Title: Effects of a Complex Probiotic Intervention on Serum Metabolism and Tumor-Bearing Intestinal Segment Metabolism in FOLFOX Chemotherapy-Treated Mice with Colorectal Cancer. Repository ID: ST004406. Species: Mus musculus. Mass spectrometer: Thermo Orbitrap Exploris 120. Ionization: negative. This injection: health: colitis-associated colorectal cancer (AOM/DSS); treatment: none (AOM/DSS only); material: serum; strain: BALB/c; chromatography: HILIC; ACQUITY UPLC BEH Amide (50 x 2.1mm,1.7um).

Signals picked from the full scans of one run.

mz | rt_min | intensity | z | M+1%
1132.471 | 3.31 | 1.1e6 | - | -
1038.990 | 3.31 | 1.1e6 | - | -
1070.714 | 3.31 | 6.3e5 | - | -
731.009 | 3.31 | 5.8e5 | - | -
117.257 | 3.31 | 4.9e5 | - | -
483.043 | 3.31 | 4.8e5 | - | -
499.038 | 3.31 | 4.6e5 | - | -
635.004 | 3.31 | 4.5e5 | - | -
337.235 | 3.31 | 3.7e5 | - | -
97.672 | 3.32 | 1.6e6 | - | -
70.449 | 3.32 | 1.6e6 | - | -
537.014 | 3.32 | 1.3e6 | - | -
619.017 | 3.32 | 1.1e6 | - | -
1097.716 | 3.32 | 9.8e5 | - | -
106.783 | 3.32 | 9.6e5 | - | -
1160.373 | 3.32 | 8.8e5 | - | -
645.515 | 3.32 | 8.6e5 | - | -
88.671 | 3.32 | 6.0e5 | - | -
1173.475 | 3.32 | 5.8e5 | - | -
96.757 | 3.32 | 5.7e5 | - | -
783.022 | 3.32 | 5.5e5 | - | -
89.891 | 3.32 | 5.2e5 | - | -
115.894 | 3.32 | 5.2e5 | - | -
124.001 | 3.32 | 4.6e5 | - | -
70.560 | 3.32 | 4.2e5 | - | -
137.758 | 3.32 | 4.0e5 | - | -
335.032 | 3.32 | 4.0e5 | - | -
76.256 | 3.32 | 3.8e5 | - | -
554.010 | 3.32 | 3.7e5 | - | -
306.037 | 3.32 | 3.3e5 | - | -
690.989 | 3.32 | 3.2e5 | - | -
100.445 | 3.32 | 2.7e5 | - | -
373.009 | 3.33 | 1.6e6 | - | -
82.111 | 3.33 | 1.5e6 | - | -
756.538 | 3.33 | 1.4e6 | - | -
673.025 | 3.33 | 1.3e6 | - | -
79.560 | 3.33 | 1.3e6 | - | -
91.222 | 3.33 | 1.3e6 | - | -
100.334 | 3.33 | 1.0e6 | - | -
701.019 | 3.33 | 8.6e5 | - | -
109.445 | 3.33 | 8.0e5 | - | -
1152.385 | 3.33 | 7.4e5 | 3 | 109
155.032 | 3.33 | 6.7e5 | - | -
118.557 | 3.33 | 6.2e5 | - | -
94.447 | 3.33 | 5.8e5 | - | -
99.003 | 3.33 | 5.7e5 | - | -
565.046 | 3.33 | 5.5e5 | - | -
103.558 | 3.33 | 4.9e5 | - | -
80.780 | 3.33 | 4.8e5 | - | -
867.015 | 3.33 | 4.7e5 | - | -
86.667 | 3.33 | 4.2e5 | - | -
463.011 | 3.33 | 3.5e5 | - | -
72.999 | 3.34 | 1.5e6 | - | -
77.555 | 3.34 | 6.1e5 | - | -
82.003 | 3.34 | 5.7e5 | - | -
401.040 | 3.34 | 4.9e5 | - | -
575.493 | 3.35 | 1.4e6 | - | -
455.012 | 3.35 | 1.4e6 | - | -
927.464 | 3.35 | 1.3e6 | 2 | 97
1050.468 | 3.35 | 1.2e6 | - | -
1009.468 | 3.35 | 1.2e6 | 2 | 127
533.989 | 3.35 | 1.1e6 | - | -
1091.470 | 3.35 | 9.7e5 | 2 | 111
942.994 | 3.35 | 7.4e5 | - | -
1062.450 | 3.35 | 6.3e5 | 2 | 80
182.012 | 3.35 | 4.6e5 | - | -
1061.949 | 3.36 | 1.8e6 | 1 | 29
979.945 | 3.36 | 1.7e6 | 2 | 60
860.991 | 3.36 | 1.7e6 | - | -
886.463 | 3.36 | 1.5e6 | - | -
856.941 | 3.36 | 1.5e6 | - | -
845.462 | 3.36 | 1.5e6 | 2 | 81
1102.947 | 3.36 | 1.4e6 | - | -
635.988 | 3.36 | 1.4e6 | 2 | 48
1114.928 | 3.36 | 1.2e6 | 1 | 38
804.461 | 3.36 | 1.2e6 | - | -
763.460 | 3.36 | 1.1e6 | 2 | 87
1184.952 | 3.36 | 9.6e5 | - | -
1032.925 | 3.36 | 9.4e5 | 1 | 57
1103.452 | 3.36 | 9.0e5 | - | -
1021.448 | 3.36 | 9.0e5 | - | -
898.445 | 3.36 | 9.0e5 | - | -
676.990 | 3.36 | 8.4e5 | - | -
939.447 | 3.36 | 8.1e5 | - | -
553.985 | 3.36 | 8.1e5 | - | -
811.974 | 3.36 | 7.2e5 | - | -
1155.930 | 3.36 | 7.2e5 | - | -
1144.453 | 3.36 | 6.4e5 | - | -
717.992 | 3.36 | 4.4e5 | - | -
73.029 | 3.36 | 2.4e5 | - | -
532.981 | 3.37 | 1.7e6 | - | -
688.971 | 3.37 | 1.7e6 | - | -
729.972 | 3.37 | 1.3e6 | 2 | 44
628.475 | 3.37 | 1.3e6 | 2 | 41
815.939 | 3.37 | 1.2e6 | - | -
966.955 | 3.37 | 1.1e6 | - | -
991.926 | 3.37 | 9.7e5 | - | -
545.970 | 3.37 | 9.1e5 | - | -
770.974 | 3.37 | 8.2e5 | - | -
782.954 | 3.37 | 7.5e5 | - | -
